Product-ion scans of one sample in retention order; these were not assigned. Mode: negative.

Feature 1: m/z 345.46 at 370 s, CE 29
large [over 33%]: m/z 313.27
medium [8 to 33%]: m/z 314.22, 331.35
small [up to 8%]: m/z 332.41

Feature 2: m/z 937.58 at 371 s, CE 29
large [over 33%]: m/z 555.18, 907.72
medium [8 to 33%]: m/z 908.68
small [up to 8%]: m/z 540.26, 627.38, 628.35

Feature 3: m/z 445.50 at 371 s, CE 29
large [over 33%]: m/z 313.23, 415.28
medium [8 to 33%]: m/z 191.00, 314.31, 331.21, 416.38, 427.49
small [up to 8%]: m/z 295.26, 332.33, 428.56

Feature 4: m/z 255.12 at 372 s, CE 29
large [over 33%]: m/z 255.12
small [up to 8%]: m/z 210.07, 210.95, 236.11, 237.25, 238.20

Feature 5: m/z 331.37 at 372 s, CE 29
large [over 33%]: m/z 313.37
medium [8 to 33%]: m/z 314.33, 331.40

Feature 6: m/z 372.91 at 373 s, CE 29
large [over 33%]: m/z 341.28
medium [8 to 33%]: m/z 355.30, 359.39
small [up to 8%]: m/z 331.41, 342.40, 356.35

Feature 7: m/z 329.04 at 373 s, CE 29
large [over 33%]: m/z 311.28
medium [8 to 33%]: m/z 255.34, 310.19, 312.31, 329.33
small [up to 8%]: m/z 211.28, 214.94, 282.27, 293.15, 294.36, 296.29, 297.43

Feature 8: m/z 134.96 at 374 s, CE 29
large [over 33%]: m/z 134.93
medium [8 to 33%]: m/z 90.84, 102.68, 116.02, 116.96
small [up to 8%]: m/z 61.81, 73.23, 86.83, 87.79, 88.71, 91.77, 103.70, 104.87, 106.73, 108.03, 114.26, 114.88

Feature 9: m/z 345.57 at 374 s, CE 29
large [over 33%]: m/z 313.22
medium [8 to 33%]: m/z 314.21, 331.29
small [up to 8%]: m/z 332.33

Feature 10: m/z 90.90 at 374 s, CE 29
large [over 33%]: m/z 90.69
small [up to 8%]: m/z 61.02, 70.80, 88.99

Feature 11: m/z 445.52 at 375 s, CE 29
large [over 33%]: m/z 313.25, 415.46
medium [8 to 33%]: m/z 190.95, 314.32, 331.36, 416.42, 427.42
small [up to 8%]: m/z 295.24, 332.45, 428.40

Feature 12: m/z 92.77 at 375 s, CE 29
large [over 33%]: m/z 92.80
medium [8 to 33%]: m/z 91.98

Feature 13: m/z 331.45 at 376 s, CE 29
large [over 33%]: m/z 313.33
medium [8 to 33%]: m/z 314.34, 331.28

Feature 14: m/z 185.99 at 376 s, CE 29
large [over 33%]: m/z 123.87, 146.80, 147.93, 165.83, 166.85, 167.99
medium [8 to 33%]: m/z 90.91, 91.90, 92.89, 115.97, 117.00, 121.90, 123.06, 125.03, 134.92, 140.90, 145.70, 148.88, 153.90
small [up to 8%]: m/z 88.86, 89.85, 93.96, 103.69, 104.73, 110.86, 111.75, 114.94, 120.75, 136.04, 140.07, 141.83, 152.97, 154.89, 156.00, 165.14, 185.82

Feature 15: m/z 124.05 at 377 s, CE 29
large [over 33%]: m/z 61.78, 79.62, 123.81
medium [8 to 33%]: m/z 90.66, 104.89
small [up to 8%]: m/z 59.76, 91.80, 96.67

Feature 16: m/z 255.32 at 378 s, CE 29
large [over 33%]: m/z 237.04, 255.28
medium [8 to 33%]: m/z 210.20, 211.08, 234.32, 238.04
small [up to 8%]: m/z 110.90, 124.89, 149.92, 151.99, 153.91, 161.09, 166.87, 170.94, 178.96, 180.01, 182.83, 191.99, 192.95, 194.82, 197.18, 205.21, 209.38, 211.79, 223.16, 231.79, 236.00, 239.16

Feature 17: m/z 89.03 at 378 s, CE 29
large [over 33%]: m/z 88.81
medium [8 to 33%]: m/z 87.89

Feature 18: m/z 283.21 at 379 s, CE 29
large [over 33%]: m/z 239.03, 265.16
medium [8 to 33%]: m/z 140.94, 166.76, 221.25, 237.92, 243.05, 266.50, 283.16
small [up to 8%]: m/z 125.10, 138.01, 157.20, 167.81, 171.09, 183.35, 190.13, 193.88, 197.91, 205.72, 211.74, 213.16, 227.05, 241.13, 242.26, 250.51, 251.31, 252.95, 255.96, 258.23, 267.16, 268.92, 270.90

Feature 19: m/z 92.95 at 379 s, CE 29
large [over 33%]: m/z 92.68
small [up to 8%]: m/z 59.90, 73.94, 89.97

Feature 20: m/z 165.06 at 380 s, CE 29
large [over 33%]: m/z 92.78, 101.00, 120.95, 132.78, 136.91, 146.89, 148.87, 164.91
medium [8 to 33%]: m/z 59.84, 60.89, 73.83, 74.83, 75.81, 83.79, 84.82, 86.80, 90.85, 99.88, 101.85, 102.84, 114.92, 117.95, 119.05, 120.08, 121.89, 131.87, 133.95, 135.74, 147.89, 149.86
small [up to 8%]: m/z 91.80, 93.82, 103.89, 105.94, 138.06, 146.27

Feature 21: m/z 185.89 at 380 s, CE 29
large [over 33%]: m/z 146.79, 147.89, 165.93, 166.84, 168.01
medium [8 to 33%]: m/z 89.84, 90.93, 91.83, 92.89, 115.90, 116.91, 121.74, 122.90, 123.88, 124.92, 134.92, 140.74, 145.84, 148.92
small [up to 8%]: m/z 87.77, 93.91, 102.82, 103.76, 109.72, 110.89, 121.08, 126.90, 134.04, 136.04, 141.81, 152.87, 153.91, 154.97, 155.98, 164.95, 186.13

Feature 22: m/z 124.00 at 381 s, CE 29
large [over 33%]: m/z 61.70, 79.65, 123.74
medium [8 to 33%]: m/z 103.81, 104.91
small [up to 8%]: m/z 59.73, 80.81, 90.78, 91.89, 92.92, 94.94, 96.26, 97.01

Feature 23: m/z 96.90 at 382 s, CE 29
large [over 33%]: m/z 96.64
small [up to 8%]: m/z 52.79

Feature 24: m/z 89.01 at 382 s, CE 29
large [over 33%]: m/z 88.94
medium [8 to 33%]: m/z 87.93

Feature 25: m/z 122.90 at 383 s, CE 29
large [over 33%]: m/z 122.82
small [up to 8%]: m/z 59.16, 59.85, 77.79, 80.03, 90.79, 93.94, 94.93, 103.80, 104.84

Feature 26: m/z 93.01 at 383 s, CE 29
large [over 33%]: m/z 92.75
small [up to 8%]: m/z 58.92, 61.89, 72.88

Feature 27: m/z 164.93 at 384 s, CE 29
large [over 33%]: m/z 92.82, 120.93, 132.87, 135.89, 136.87, 146.97, 148.86, 164.90
medium [8 to 33%]: m/z 60.76, 72.80, 73.70, 74.74, 86.96, 99.85, 100.95, 101.83, 102.81, 104.77, 114.88, 117.86, 118.82, 119.81, 131.97, 134.94
small [up to 8%]: m/z 58.77, 59.80, 75.83, 83.97, 88.72, 91.71, 103.86, 121.83, 128.98, 133.88, 146.04, 149.98

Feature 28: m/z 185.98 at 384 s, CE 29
large [over 33%]: m/z 146.92, 147.82, 165.79, 166.90, 167.90
medium [8 to 33%]: m/z 90.81, 91.86, 92.95, 116.00, 116.90, 122.05, 122.85, 123.85, 124.84, 134.91, 135.95, 140.92, 145.90, 148.92, 153.99
small [up to 8%]: m/z 88.82, 89.83, 102.78, 103.87, 110.77, 114.82, 120.77, 128.01, 139.60, 142.00, 153.26, 155.05, 156.00, 165.05, 168.83, 186.18

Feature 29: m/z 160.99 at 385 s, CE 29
large [over 33%]: m/z 116.65, 130.75, 132.89
medium [8 to 33%]: m/z 58.80, 72.83, 84.88, 88.84, 96.83, 98.74, 100.93, 112.83, 114.78, 142.99, 160.90
small [up to 8%]: m/z 70.77, 74.82, 82.94, 85.98, 86.94, 88.07, 117.90, 120.74, 127.75, 128.86, 129.78, 131.83, 133.87, 141.87

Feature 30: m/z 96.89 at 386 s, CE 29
large [over 33%]: m/z 96.64
small [up to 8%]: m/z 52.75

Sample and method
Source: Nicotiana tabacum
Method: LC-MS negative ion mode, Thermo LTQ
Strain: White Burley
Material: leaf
Study: M-CMV infected Nicotiana tabacum
